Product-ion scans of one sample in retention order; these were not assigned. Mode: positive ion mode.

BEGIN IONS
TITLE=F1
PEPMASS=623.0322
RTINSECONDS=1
125.990 38
245.937 39
269.936 38
287.946 45
289.941 57
290.929 44
331.954 87
351.958 56
353.954 60
371.967 46
373.963 41
393.970 164
413.977 164
415.973 127
455.985 163
457.982 50
475.992 201
477.988 376
478.987 39
540.007 941
541.008 109
558.016 342
623.032 999
END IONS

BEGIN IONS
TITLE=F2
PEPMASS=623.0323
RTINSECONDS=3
287.945 38
289.942 50
290.929 39
309.951 40
311.942 38
331.954 95
351.958 49
353.956 51
393.972 149
395.968 53
413.977 139
415.972 115
455.989 140
457.983 70
475.993 200
477.989 311
540.005 853
541.008 114
558.019 293
559.016 41
623.033 999
END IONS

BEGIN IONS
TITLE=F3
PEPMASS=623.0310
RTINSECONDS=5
269.937 40
289.942 66
291.938 38
331.953 117
333.949 49
351.958 87
371.970 43
373.966 57
393.970 182
395.969 39
413.976 109
415.974 124
455.987 130
457.981 74
475.995 186
477.988 335
478.990 57
540.005 892
541.010 100
558.017 288
623.031 999
END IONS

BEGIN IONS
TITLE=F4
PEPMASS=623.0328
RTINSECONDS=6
289.942 36
290.926 39
329.955 36
331.954 96
351.960 76
353.955 50
391.976 38
393.972 126
413.979 78
415.973 137
455.988 141
457.983 44
475.994 163
477.988 263
540.006 746
541.009 98
558.016 185
559.021 38
623.033 999
END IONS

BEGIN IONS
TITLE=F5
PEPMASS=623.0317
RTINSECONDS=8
289.944 51
291.937 48
331.952 90
351.957 77
353.954 64
373.963 53
393.971 212
413.979 107
415.970 131
455.988 173
475.993 201
477.989 293
540.005 885
541.008 105
558.015 297
623.032 999
END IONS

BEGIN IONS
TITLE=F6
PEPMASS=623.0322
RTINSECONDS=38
125.990 42
289.942 66
329.955 50
331.954 70
333.949 44
349.964 40
351.958 66
353.954 41
393.971 132
413.976 105
415.974 140
455.985 124
457.986 83
475.994 189
477.989 354
478.988 63
540.006 868
541.009 114
558.017 277
559.024 40
623.033 999
END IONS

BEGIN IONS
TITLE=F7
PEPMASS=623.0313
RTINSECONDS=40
125.991 41
289.942 71
291.941 38
331.952 90
333.949 46
351.956 62
373.966 44
393.973 164
413.975 126
415.972 140
455.987 164
457.984 61
475.994 210
477.990 359
478.995 39
540.006 861
541.007 136
558.016 258
559.022 49
623.033 999
END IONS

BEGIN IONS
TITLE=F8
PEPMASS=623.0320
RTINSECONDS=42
274.931 36
287.946 37
289.944 66
331.954 131
351.958 59
393.971 154
395.966 41
411.979 54
413.974 134
415.971 165
455.990 192
457.982 45
475.994 161
477.988 364
540.006 787
541.007 79
558.016 298
623.032 999
END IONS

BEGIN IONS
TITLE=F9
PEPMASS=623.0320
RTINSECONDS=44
289.947 38
291.937 43
311.947 47
331.952 80
351.959 80
353.960 50
373.960 43
393.968 141
413.976 146
415.971 100
455.985 137
457.988 51
475.992 182
477.990 303
540.005 779
541.008 96
558.015 288
623.031 999
END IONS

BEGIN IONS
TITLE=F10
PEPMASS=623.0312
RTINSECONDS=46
289.945 65
290.930 43
331.954 82
351.960 66
371.967 42
373.966 40
393.971 166
413.976 157
415.973 128
455.987 181
457.989 73
475.994 205
477.990 380
478.989 46
540.006 917
541.006 84
558.018 325
623.031 999
END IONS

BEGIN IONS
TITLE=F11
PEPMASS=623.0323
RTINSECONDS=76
287.947 38
289.942 50
331.952 83
351.966 44
353.956 40
373.966 38
393.970 164
413.977 98
415.973 120
455.984 125
457.982 62
475.994 179
477.989 299
494.002 40
540.006 821
541.008 93
558.017 263
559.028 38
623.032 999
END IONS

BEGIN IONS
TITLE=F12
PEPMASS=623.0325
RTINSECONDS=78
125.991 38
289.944 35
291.938 48
329.958 46
331.954 73
351.959 77
373.966 50
393.970 196
395.966 41
413.976 111
415.973 147
455.987 149
457.977 55
475.993 222
477.989 389
478.992 42
540.006 871
541.009 90
558.017 310
623.033 999
END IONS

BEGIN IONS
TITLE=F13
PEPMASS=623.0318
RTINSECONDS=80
269.937 37
289.947 43
331.954 77
351.962 54
393.971 191
413.975 104
415.977 87
455.984 131
457.983 53
475.993 153
477.989 309
540.007 862
541.007 81
558.018 273
559.016 36
623.032 999
END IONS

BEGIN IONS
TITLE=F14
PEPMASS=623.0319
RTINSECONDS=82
289.942 57
331.953 97
351.961 50
353.959 39
373.965 36
393.970 165
413.976 114
415.971 127
455.987 165
457.987 49
475.992 174
477.990 295
478.986 39
540.006 794
541.009 117
558.017 278
559.023 41
623.032 999
END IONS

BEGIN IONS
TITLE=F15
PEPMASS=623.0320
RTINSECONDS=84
125.991 55
269.935 52
287.948 43
289.944 64
290.926 61
331.954 111
351.957 59
352.945 53
373.966 46
393.969 229
413.976 155
415.970 128
455.987 211
457.988 62
475.992 170
477.987 365
478.987 59
540.007 944
541.010 88
558.017 376
602.025 44
623.033 999
END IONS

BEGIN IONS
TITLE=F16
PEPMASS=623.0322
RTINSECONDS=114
291.937 45
329.960 46
331.954 75
351.960 73
353.959 40
373.964 37
393.969 191
413.973 116
415.973 102
455.986 124
457.986 59
475.996 142
477.989 323
478.990 39
540.006 883
541.009 115
558.017 241
559.023 52
623.034 999
END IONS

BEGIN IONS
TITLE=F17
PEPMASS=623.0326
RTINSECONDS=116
289.943 84
331.953 86
351.958 75
353.955 39
393.970 178
413.978 99
415.974 119
455.986 180
475.995 181
477.989 301
478.986 44
540.006 881
541.008 114
558.015 305
623.031 999
END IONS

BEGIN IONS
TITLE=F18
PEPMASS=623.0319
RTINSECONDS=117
269.936 46
287.947 41
289.945 66
290.926 46
291.941 38
329.960 52
331.954 99
333.948 40
351.961 74
353.956 50
393.969 152
413.974 117
415.969 106
455.987 157
457.986 46
475.996 149
477.990 340
478.990 38
540.006 870
541.011 96
558.018 297
559.015 44
623.033 999
END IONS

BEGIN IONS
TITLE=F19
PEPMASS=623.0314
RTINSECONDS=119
269.935 45
274.931 58
289.944 42
331.953 107
333.948 58
393.972 172
411.978 41
413.976 135
415.971 100
455.988 180
457.984 67
475.993 190
477.988 344
478.989 48
540.007 926
541.006 107
558.016 309
623.032 999
END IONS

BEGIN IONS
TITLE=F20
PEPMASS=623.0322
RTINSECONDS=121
289.945 68
290.926 45
329.955 60
331.951 100
351.961 75
393.969 159
413.979 147
415.974 139
455.987 170
457.981 52
475.994 213
477.989 364
478.990 55
540.005 897
541.008 106
558.015 334
559.018 46
623.033 999
END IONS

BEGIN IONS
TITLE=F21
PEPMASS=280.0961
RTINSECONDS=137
92.049 257
95.057 54
107.061 65
108.043 562
109.047 47
110.058 51
122.071 53
123.080 122
124.087 999
125.087 91
156.011 437
157.011 53
186.033 239
204.044 475
213.113 275
280.094 41
END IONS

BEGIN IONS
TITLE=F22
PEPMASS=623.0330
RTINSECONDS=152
248.978 39
269.937 40
287.948 42
289.943 47
311.949 44
331.955 89
343.130 64
351.960 64
353.957 41
373.961 44
393.971 188
413.977 119
415.972 105
455.987 137
457.983 59
475.994 210
477.989 340
478.991 42
540.006 873
541.008 78
558.018 270
623.032 999
END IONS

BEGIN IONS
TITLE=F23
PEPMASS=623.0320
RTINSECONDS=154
289.942 78
290.925 56
329.961 44
331.955 90
351.960 88
393.970 197
413.975 103
415.967 81
455.983 153
457.984 39
475.992 159
477.990 316
478.981 39
540.005 852
541.004 89
558.018 308
623.031 999
END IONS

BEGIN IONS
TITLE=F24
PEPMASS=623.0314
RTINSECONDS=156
291.941 45
331.956 110
351.960 53
393.971 194
413.977 138
415.972 135
455.985 199
457.985 44
475.994 175
477.988 319
540.005 920
541.011 138
558.014 233
559.023 44
623.031 999
END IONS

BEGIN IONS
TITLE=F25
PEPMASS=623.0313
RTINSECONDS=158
289.944 70
290.926 42
331.954 84
351.961 71
353.955 54
393.970 168
395.962 50
413.979 120
415.972 97
455.985 166
457.978 45
475.994 185
477.990 298
540.006 850
541.007 88
558.016 286
623.031 999
END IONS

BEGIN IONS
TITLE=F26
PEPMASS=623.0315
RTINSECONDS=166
245.938 41
290.931 49
331.955 97
351.962 67
353.958 41
393.968 138
413.978 106
415.974 104
455.987 172
457.983 53
475.993 177
477.988 319
540.007 785
541.009 96
558.017 264
623.033 999
END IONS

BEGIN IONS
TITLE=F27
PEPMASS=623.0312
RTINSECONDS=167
290.926 49
329.957 45
331.954 128
351.959 71
393.972 179
413.981 119
415.974 116
455.989 139
457.986 46
475.995 178
477.988 314
478.990 42
540.005 898
541.012 92
558.018 300
559.018 52
623.033 999
END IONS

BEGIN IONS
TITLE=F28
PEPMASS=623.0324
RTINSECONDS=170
289.944 36
291.937 41
331.954 70
351.958 70
393.971 152
413.979 96
415.974 91
455.986 137
457.985 42
475.995 198
477.990 279
540.005 796
541.005 76
558.017 258
559.016 38
623.032 999
END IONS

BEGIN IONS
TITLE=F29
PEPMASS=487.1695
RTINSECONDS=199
95.048 133
137.054 86
177.099 62
181.049 60
195.098 48
206.082 57
207.100 55
209.077 58
211.083 46
223.093 83
225.110 118
231.099 48
237.110 42
239.063 999
240.067 157
247.093 49
249.110 70
267.124 44
295.150 61
END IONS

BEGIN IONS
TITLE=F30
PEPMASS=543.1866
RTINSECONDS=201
95.049 405
177.090 125
179.032 190
181.050 319
191.070 130
201.092 145
203.104 112
205.087 372
209.080 175
219.062 112
219.101 999
220.107 194
229.086 104
231.064 919
231.102 194
232.072 158
233.082 196
245.081 177
247.098 280
249.112 139
259.060 420
263.090 157
265.109 178
267.119 232
277.075 198
277.104 231
277.139 153
279.121 546
279.155 143
281.136 470
281.171 105
283.114 202
287.090 323
297.079 196
312.158 196
541.162 127
END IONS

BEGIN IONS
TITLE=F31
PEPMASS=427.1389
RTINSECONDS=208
95.048 166
123.043 80
137.057 77
165.056 54
166.085 57
173.062 52
178.085 999
179.091 85
181.082 66
188.047 97
189.051 73
191.071 92
194.082 65
201.065 154
205.091 64
209.086 74
217.049 344
218.053 87
221.113 56
223.091 59
227.068 55
229.050 73
233.118 130
235.063 131
239.109 59
241.082 86
243.064 55
265.084 97
267.102 81
280.109 154
281.117 195
314.140 78
325.109 90
381.126 65
408.181 119
425.209 186
END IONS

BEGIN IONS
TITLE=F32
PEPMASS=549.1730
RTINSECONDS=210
95.048 24
123.041 32
150.028 63
163.037 105
177.053 141
178.055 44
181.050 33
195.065 27
207.064 29
231.064 39
247.098 54
249.111 58
250.114 24
255.120 28
256.071 81
265.108 36
271.095 562
272.097 69
273.108 29
283.116 33
289.107 26
295.152 28
300.061 233
301.069 228
301.120 92
302.071 36
313.066 57
327.084 37
363.122 59
364.121 24
407.108 30
420.070 24
505.188 35
547.271 36
549.174 999
END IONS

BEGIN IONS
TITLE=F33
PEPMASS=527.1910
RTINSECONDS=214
95.048 657
109.063 120
121.064 124
127.039 190
131.082 124
149.096 131
153.054 595
159.079 202
165.054 126
175.076 253
175.111 196
181.049 631
181.083 110
189.090 118
191.070 135
203.107 369
205.085 136
209.074 110
219.064 133
231.066 213
231.102 999
232.106 201
233.081 211
233.117 184
247.097 139
249.112 711
251.127 126
259.059 240
261.074 288
263.091 113
273.110 406
274.115 212
279.085 189
293.119 108
315.084 141
365.139 158
END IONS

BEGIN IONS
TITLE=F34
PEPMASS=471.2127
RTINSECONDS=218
95.049 100
121.040 262
147.092 61
149.106 42
163.040 55
165.054 54
175.080 42
177.102 999
178.105 161
181.049 108
205.093 65
216.122 52
223.107 560
224.110 89
231.103 80
233.116 265
234.120 46
249.111 41
258.168 94
313.154 75
359.160 57
453.206 82
END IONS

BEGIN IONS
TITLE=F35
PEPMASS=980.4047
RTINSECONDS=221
136.075 491
162.054 404
230.113 190
245.091 153
256.091 163
263.103 363
281.148 293
282.113 598
310.108 256
325.119 394
351.099 290
391.199 270
409.211 262
452.147 175
471.155 774
472.159 198
526.198 497
527.201 178
554.195 999
555.194 334
571.219 172
572.202 853
573.207 284
589.231 205
656.238 211
682.252 538
683.256 223
700.262 455
701.265 225
835.328 258
845.314 176
863.326 479
864.328 246
962.395 175
963.385 151
980.403 269
END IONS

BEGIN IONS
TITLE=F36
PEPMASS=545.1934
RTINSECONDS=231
95.049 999
123.041 243
123.081 160
165.055 180
169.084 162
177.087 154
179.033 194
179.066 223
181.049 485
181.083 234
191.066 200
193.086 157
203.067 234
205.085 166
207.062 302
209.078 397
219.069 262
219.102 215
231.063 268
233.082 295
235.063 170
247.098 424
249.111 265
255.118 173
259.057 210
261.078 392
263.087 169
265.102 350
267.114 189
277.073 221
279.086 282
283.110 178
295.084 242
297.097 268
420.070 219
525.178 178
END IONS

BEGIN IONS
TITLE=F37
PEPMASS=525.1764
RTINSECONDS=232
95.048 770
123.043 256
137.059 238
165.054 249
177.087 216
181.048 999
191.072 283
195.064 235
197.043 208
203.067 245
205.084 260
207.067 227
209.078 309
219.063 279
219.101 234
221.115 426
223.093 216
231.065 918
231.103 296
233.081 376
245.043 475
245.083 506
247.097 319
249.113 260
259.059 912
260.065 216
261.073 238
267.116 278
285.113 284
295.148 219
393.095 534
394.099 265
439.105 208
461.163 322
463.177 250
489.155 224
END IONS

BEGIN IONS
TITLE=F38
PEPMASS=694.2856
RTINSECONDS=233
95.049 809
223.095 142
249.113 270
286.107 178
290.100 181
300.124 183
302.101 150
316.118 550
318.134 299
328.122 180
329.158 153
346.130 224
364.189 417
366.169 150
388.141 152
408.180 578
409.183 155
412.174 216
413.180 261
426.188 462
427.194 181
454.192 182
457.172 248
458.179 567
478.189 366
494.218 443
495.210 163
520.238 504
521.237 211
538.210 454
539.217 165
540.228 148
566.234 227
570.249 203
584.213 999
585.218 351
END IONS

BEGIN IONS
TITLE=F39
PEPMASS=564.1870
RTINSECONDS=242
95.049 270
97.063 47
99.042 44
109.064 52
123.080 50
135.043 65
136.038 106
163.039 999
164.039 52
179.034 75
181.049 82
181.085 78
189.091 65
197.084 46
203.107 66
209.078 57
215.108 49
217.087 47
217.120 44
219.061 54
223.090 46
225.110 52
229.124 50
231.102 86
233.117 111
247.096 76
249.112 208
251.122 54
265.108 56
273.109 123
277.140 42
314.150 99
453.123 86
471.127 57
499.130 67
517.135 69
END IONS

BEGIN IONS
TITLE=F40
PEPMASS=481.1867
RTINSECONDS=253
95.049 999
96.052 85
97.027 118
123.079 67
137.057 65
163.039 65
167.033 151
175.077 71
177.089 97
181.049 106
181.085 90
189.091 157
193.084 83
203.072 66
203.105 80
207.104 108
209.080 73
217.084 162
231.102 92
235.098 313
237.106 109
241.083 92
243.102 100
249.112 309
269.078 72
271.135 73
273.111 230
279.101 67
293.108 68
299.090 75
303.104 67
315.085 73
321.112 65
321.154 70
379.116 66
447.180 187
END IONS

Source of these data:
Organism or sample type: Paraphoma fimeti
MS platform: impact HD
Preparation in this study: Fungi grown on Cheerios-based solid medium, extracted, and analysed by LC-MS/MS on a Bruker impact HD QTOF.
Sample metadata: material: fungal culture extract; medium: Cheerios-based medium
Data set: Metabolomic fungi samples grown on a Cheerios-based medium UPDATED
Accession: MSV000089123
